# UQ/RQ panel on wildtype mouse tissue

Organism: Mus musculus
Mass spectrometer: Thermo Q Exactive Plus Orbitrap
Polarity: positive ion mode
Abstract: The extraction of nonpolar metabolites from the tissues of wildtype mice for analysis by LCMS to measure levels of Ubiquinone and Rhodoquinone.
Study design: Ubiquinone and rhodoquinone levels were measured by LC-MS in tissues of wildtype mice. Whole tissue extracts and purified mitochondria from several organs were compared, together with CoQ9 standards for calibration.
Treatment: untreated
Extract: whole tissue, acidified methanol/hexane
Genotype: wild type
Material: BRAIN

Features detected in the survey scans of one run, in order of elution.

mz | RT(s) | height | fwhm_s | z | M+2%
820.512 | 85 | 4.1e4 | 43 | - | -
762.615 | 85 | 6.9e4 | 1 | - | -
831.564 | 85 | 3.9e4 | 2 | - | -
783.554 | 85 | 2.7e4 | 6 | - | -
811.626 | 85 | 3.6e4 | 1 | - | -
756.578 | 85 | 3.4e4 | 4 | - | -
855.585 | 85 | 3.0e4 | 1 | - | -
866.468 | 85 | 2.4e4 | 1 | - | -
806.573 | 86 | 8.3e4 | 2 | - | -
782.585 | 86 | 5.5e4 | 14 | - | -
809.585 | 86 | 3.0e4 | 2 | - | -
721.552 | 86 | 5.0e4 | 5 | - | -
763.591 | 86 | 2.8e4 | 3 | - | -
808.598 | 86 | 7.2e4 | 11 | - | -
831.503 | 86 | 3.9e4 | 4 | - | -
925.513 | 86 | 2.4e4 | 9 | - | -
828.512 | 86 | 3.8e4 | 2 | - | -
686.204 | 86 | 2.3e4 | 16 | - | -
928.777 | 86 | 3.6e4 | 3 | - | -
892.499 | 86 | 2.8e4 | 8 | - | -
805.565 | 87 | 5.7e4 | 34 | - | -
807.586 | 87 | 4.4e4 | 2 | - | -
844.496 | 87 | 2.8e4 | 4 | - | -
783.567 | 87 | 2.5e4 | 1 | - | -
738.547 | 87 | 5.2e4 | 11 | - | -
866.474 | 87 | 2.5e4 | 1 | - | -
821.624 | 87 | 2.4e4 | 3 | - | -
762.593 | 87 | 7.1e4 | 3 | 1 | -
908.531 | 87 | 3.0e4 | 13 | - | -
832.513 | 87 | 3.6e4 | 2 | - | -
883.528 | 87 | 3.1e4 | 1 | - | -
832.483 | 87 | 4.9e4 | 2 | - | -
807.565 | 88 | 4.4e4 | 2 | - | -
776.795 | 88 | 4.1e4 | 8 | - | -
821.516 | 88 | 2.3e4 | 5 | - | -
881.502 | 88 | 4.5e4 | 2 | - | -
846.489 | 88 | 2.8e4 | 17 | - | -
806.574 | 88 | 8.5e4 | 1 | - | -
855.566 | 88 | 3.4e4 | 17 | - | -
831.501 | 88 | 3.0e4 | 3 | - | -
856.514 | 88 | 3.6e4 | 3 | - | -
838.512 | 89 | 4.1e4 | 7 | - | -
866.446 | 89 | 3.1e4 | 1 | - | -
762.615 | 89 | 7.7e4 | 1 | - | -
807.588 | 89 | 4.7e4 | 2 | - | -
831.556 | 89 | 3.3e4 | 2 | - | -
783.554 | 89 | 2.5e4 | 2 | - | -
739.554 | 89 | 2.3e4 | 4 | - | -
806.573 | 89 | 9.8e4 | 1 | - | -
762.593 | 89 | 6.7e4 | 3 | - | -
778.279 | 89 | 2.4e4 | 1 | - | -
822.505 | 90 | 2.5e4 | 3 | - | -
809.587 | 90 | 2.5e4 | 1 | - | -
835.510 | 90 | 5.4e4 | 21 | - | -
844.490 | 90 | 2.5e4 | 3 | - | -
759.575 | 90 | 3.6e4 | 28 | - | -
857.520 | 90 | 2.5e4 | 6 | - | -
806.559 | 90 | 9.5e4 | 1 | - | -
762.614 | 90 | 7.7e4 | 1 | - | -
721.559 | 90 | 4.3e4 | 2 | - | -
882.524 | 90 | 5.4e4 | 31 | - | -
859.525 | 91 | 2.9e4 | 14 | - | -
821.624 | 91 | 2.7e4 | 2 | - | -
879.568 | 91 | 2.5e4 | 3 | - | -
838.518 | 91 | 3.6e4 | 2 | - | -
844.502 | 91 | 2.4e4 | 2 | - | -
783.568 | 91 | 2.9e4 | 1 | - | -
928.777 | 92 | 3.7e4 | 24 | - | -
797.584 | 92 | 3.0e4 | 2 | - | -
721.552 | 92 | 4.5e4 | 3 | - | -
828.503 | 92 | 3.9e4 | 3 | - | -
877.507 | 92 | 2.3e4 | 4 | - | -
820.510 | 93 | 3.0e4 | 1 | - | -
911.555 | 93 | 4.2e4 | 1 | - | -
776.795 | 93 | 3.5e4 | 1 | - | -
817.536 | 93 | 3.2e4 | 20 | - | -
809.588 | 93 | 2.4e4 | 4 | - | -
883.537 | 93 | 3.8e4 | 8 | - | -
928.754 | 93 | 3.0e4 | 2 | - | -
831.561 | 93 | 3.8e4 | 2 | - | -
638.561 | 93 | 3.5e4 | 19 | 1 | -
879.586 | 94 | 3.1e4 | 5 | - | -
783.557 | 94 | 2.5e4 | 2 | - | -
868.480 | 94 | 4.3e4 | 12 | - | -
821.625 | 94 | 2.5e4 | 4 | - | -
883.524 | 94 | 2.4e4 | 1 | - | -
808.600 | 95 | 6.9e4 | 6 | - | -
721.565 | 95 | 4.1e4 | 2 | - | -
844.507 | 95 | 2.7e4 | 2 | - | -
892.497 | 95 | 2.6e4 | 6 | - | -
832.244 | 95 | 2.2e4 | 10 | - | -
835.503 | 95 | 4.4e4 | 1 | - | -
876.494 | 95 | 4.1e4 | 4 | - | -
853.510 | 95 | 2.3e4 | 1 | - | -
776.795 | 95 | 4.0e4 | 6 | - | -
768.787 | 95 | 2.6e4 | 6 | - | -
856.504 | 95 | 3.7e4 | 9 | - | -
838.532 | 95 | 3.6e4 | 2 | - | -
858.522 | 95 | 3.6e4 | 1 | - | -
762.614 | 96 | 8.0e4 | 3 | - | -
